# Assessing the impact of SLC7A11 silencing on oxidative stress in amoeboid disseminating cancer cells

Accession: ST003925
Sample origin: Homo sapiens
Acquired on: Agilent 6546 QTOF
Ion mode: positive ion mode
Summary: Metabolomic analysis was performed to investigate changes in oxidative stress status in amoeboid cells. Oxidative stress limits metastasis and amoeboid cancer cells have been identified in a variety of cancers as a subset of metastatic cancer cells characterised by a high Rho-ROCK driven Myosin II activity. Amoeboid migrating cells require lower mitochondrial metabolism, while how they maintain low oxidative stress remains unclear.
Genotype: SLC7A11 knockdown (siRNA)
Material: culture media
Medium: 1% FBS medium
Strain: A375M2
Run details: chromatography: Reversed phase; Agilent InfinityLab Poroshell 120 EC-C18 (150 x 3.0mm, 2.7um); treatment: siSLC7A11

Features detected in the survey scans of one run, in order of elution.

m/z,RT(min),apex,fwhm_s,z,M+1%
317.125,4.17,2.4e4,5,-,-
310.106,4.17,1.8e4,6,-,-
218.938,4.17,1.3e4,11,-,-
128.985,4.19,3.1e4,6,-,-
110.974,4.19,2.1e4,4,-,-
199.106,4.19,1.6e4,5,-,-
100.990,4.19,1.5e4,3,-,-
219.016,4.19,1.2e4,4,-,-
303.104,4.19,1.1e4,4,-,-
308.156,4.19,9.3e3,4,-,-
280.124,4.19,9.2e3,6,-,-
486.069,4.19,8.2e3,5,-,-
581.256,4.19,8.0e3,4,-,-
508.050,4.19,7.0e3,6,-,-
587.274,4.19,6.1e3,5,-,-
325.086,4.19,5.8e3,4,-,-
118.085,4.20,4.1e4,5,-,-
502.131,4.20,2.8e4,5,-,-
254.149,4.20,2.4e4,5,-,-
258.978,4.20,2.3e4,9,-,-
262.127,4.20,1.7e4,5,1,19
204.121,4.20,1.5e4,4,-,-
524.113,4.20,1.5e4,4,-,-
147.112,4.20,1.3e4,5,-,-
738.122,4.20,1.3e4,4,-,-
486.154,4.20,1.1e4,4,-,-
779.298,4.20,1.1e4,4,-,-
112.075,4.20,1.0e4,6,-,-
227.137,4.20,9.5e3,5,-,-
158.116,4.20,9.3e3,6,-,-
543.310,4.20,9.1e3,4,-,-
102.090,4.20,8.9e3,7,-,-
106.028,4.20,8.9e3,4,-,-
181.106,4.20,8.7e3,4,-,-
188.004,4.20,8.6e3,4,-,-
110.096,4.20,8.0e3,5,-,-
167.117,4.20,7.4e3,6,-,-
773.281,4.20,7.0e3,4,-,-
136.075,4.20,6.5e3,7,-,-
744.136,4.20,6.3e3,4,-,-
492.084,4.20,6.3e3,6,-,-
952.124,4.20,6.1e3,4,-,-
434.210,4.20,6.1e3,5,-,-
280.137,4.20,5.9e3,4,-,-
236.138,4.20,5.8e3,5,-,-
722.155,4.22,1.9e4,5,1,34
694.157,4.22,1.7e4,5,-,-
914.180,4.22,1.7e4,5,-,-
274.090,4.22,1.7e4,5,-,-
936.161,4.22,1.4e4,5,1,40
716.139,4.22,1.4e4,5,1,35
380.030,4.22,1.2e4,6,-,-
930.147,4.22,1.1e4,5,-,-
908.163,4.22,1.1e4,4,-,-
993.306,4.22,1.1e4,4,-,-
252.970,4.22,1.0e4,6,-,-
700.167,4.22,7.8e3,5,-,-
1150.168,4.22,7.1e3,4,-,-
166.071,4.22,6.7e3,4,-,-
346.991,4.22,6.0e3,6,-,-
108.043,4.24,1.9e4,7,-,-
105.000,4.24,1.9e4,6,-,-
314.083,4.24,1.7e4,7,-,-
572.056,4.24,8.2e3,4,-,-
169.096,4.24,7.9e3,9,-,-
105.036,4.24,7.9e3,5,-,-
107.072,4.25,3.7e4,6,1,9
105.044,4.25,3.7e4,7,-,-
637.013,4.25,3.3e4,5,1,22
229.153,4.25,3.0e4,7,1,16
615.031,4.25,2.8e4,5,1,28
658.995,4.25,2.5e4,7,1,27
665.011,4.25,2.2e4,6,1,29
873.003,4.25,2.1e4,5,1,32
851.020,4.25,1.8e4,5,-,-
202.179,4.25,1.7e4,6,-,-
879.019,4.25,1.6e4,6,1,36
154.968,4.25,1.6e4,9,-,-
643.026,4.25,1.5e4,5,1,31
857.034,4.25,1.5e4,5,1,39
686.993,4.25,1.0e4,7,-,-
109.051,4.25,1.0e4,6,-,-
1087.008,4.25,9.5e3,5,-,-
1108.991,4.25,9.3e3,4,1,41
111.007,4.25,8.9e3,6,-,-
294.099,4.25,8.8e3,6,-,-
866.985,4.25,7.8e3,5,-,-
1071.040,4.25,6.0e3,5,-,-
364.052,4.25,5.7e3,4,-,-
412.959,4.25,5.6e3,6,-,-
552.047,4.27,3.3e4,4,-,-
137.046,4.27,3.1e4,7,1,13
122.059,4.27,3.0e4,7,-,-
472.986,4.27,2.4e4,6,-,-
407.028,4.27,2.1e4,5,1,25
429.010,4.27,1.8e4,6,1,28
406.942,4.27,1.6e4,5,-,-
680.977,4.27,1.3e4,7,1,30
466.973,4.27,1.2e4,7,-,-
158.128,4.27,1.1e4,8,-,-
153.039,4.27,1.1e4,6,-,-
230.980,4.27,1.1e4,5,-,-
894.985,4.27,1.1e4,5,-,-
110.034,4.27,1.1e4,5,-,-
434.941,4.27,8.2e3,6,-,-
124.990,4.27,8.2e3,5,-,-
642.932,4.27,7.0e3,4,-,-
318.996,4.27,6.2e3,4,-,-
404.995,4.27,5.9e3,4,-,-
702.961,4.27,5.7e3,9,-,-
916.966,4.27,5.7e3,5,-,-
473.086,4.29,3.5e4,4,1,27
241.153,4.29,3.2e4,15,1,15
344.044,4.29,2.8e4,4,1,28
245.148,4.29,2.0e4,9,1,15
382.002,4.29,1.5e4,5,-,-
304.185,4.29,1.2e4,6,1,21
284.006,4.29,1.2e4,5,-,-
618.105,4.29,1.2e4,4,-,-
256.011,4.29,1.1e4,4,-,-
428.924,4.29,9.9e3,5,-,-
413.048,4.29,9.0e3,4,-,-
446.087,4.29,8.2e3,4,-,-
375.994,4.29,8.0e3,4,-,-
431.059,4.29,6.7e3,4,-,-
387.068,4.29,6.6e3,5,-,-
254.031,4.29,6.2e3,5,-,-
228.017,4.29,5.6e3,12,-,-
511.045,4.30,1.7e4,4,-,-
124.023,4.30,1.3e4,14,-,-
533.026,4.30,9.5e3,3,-,-
536.154,4.30,7.9e3,6,-,-
530.136,4.30,6.4e3,5,-,-
251.032,4.32,3.3e4,9,1,15
281.060,4.32,2.5e4,10,1,30
189.050,4.32,2.3e4,10,1,23
459.011,4.32,1.7e4,9,1,18
112.086,4.32,1.5e4,11,-,-
442.051,4.32,1.3e4,7,-,-
213.543,4.32,1.1e4,7,-,-
253.065,4.32,9.8e3,8,-,-
153.101,4.32,9.4e3,13,-,-
301.030,4.32,7.9e3,7,-,-
205.027,4.32,6.9e3,8,-,-
121.028,4.32,6.2e3,6,-,-
158.100,4.32,5.9e3,11,-,-
319.019,4.34,3.5e4,9,1,14
473.000,4.34,3.1e4,10,-,-
174.110,4.34,3.1e4,10,-,-
116.070,4.34,2.3e4,13,-,-
167.080,4.34,2.3e4,11,1,13
539.143,4.34,2.2e4,8,1,44
142.085,4.34,2.1e4,11,1,12
313.010,4.34,1.6e4,8,-,-
199.070,4.34,1.4e4,13,-,-
621.066,4.34,9.6e3,8,1,37
430.072,4.34,7.8e3,8,-,-
418.057,4.34,7.5e3,7,-,-
153.065,4.34,7.1e3,9,-,-
155.973,4.34,6.7e3,11,-,-
303.042,4.34,6.5e3,11,-,-
300.496,4.34,6.2e3,10,-,-
267.004,4.34,5.7e3,9,-,-
175.118,4.35,4.0e4,11,1,8
448.061,4.35,3.6e4,8,1,19
213.122,4.35,2.2e4,12,-,-
235.055,4.35,2.1e4,8,1,22
224.101,4.35,2.0e4,10,1,18
470.043,4.35,1.6e4,9,1,25
196.124,4.35,1.5e4,7,-,-
114.102,4.35,1.5e4,12,-,-
251.068,4.35,1.4e4,10,-,-
304.136,4.35,1.4e4,11,-,-
467.153,4.35,1.4e4,9,1,27
621.303,4.35,1.3e4,6,1,26
273.050,4.35,1.2e4,9,-,-
240.133,4.35,1.0e4,12,-,-
464.027,4.35,8.6e3,8,-,-
300.455,4.35,8.2e3,10,-,-
295.031,4.35,8.0e3,9,-,-
516.964,4.35,7.7e3,10,-,-
338.119,4.35,6.6e3,10,-,-
489.135,4.35,6.5e3,7,-,-
599.322,4.37,2.9e4,9,1,40
327.065,4.37,1.6e4,12,1,37
169.132,4.37,1.4e4,11,-,-
476.060,4.37,1.4e4,9,1,26
282.154,4.37,1.3e4,11,-,-
432.084,4.37,1.2e4,9,1,25
239.149,4.37,1.1e4,14,-,-
110.059,4.37,1.1e4,14,-,-
300.434,4.37,1.0e4,9,-,-
300.413,4.37,9.2e3,10,2,30
300.475,4.37,8.2e3,10,-,-
627.082,4.37,7.6e3,9,-,-
495.151,4.37,7.1e3,7,-,-
152.038,4.37,6.5e3,12,-,-
325.036,4.39,3.2e4,10,-,-
173.091,4.39,2.5e4,9,1,11
494.981,4.39,1.6e4,10,1,21
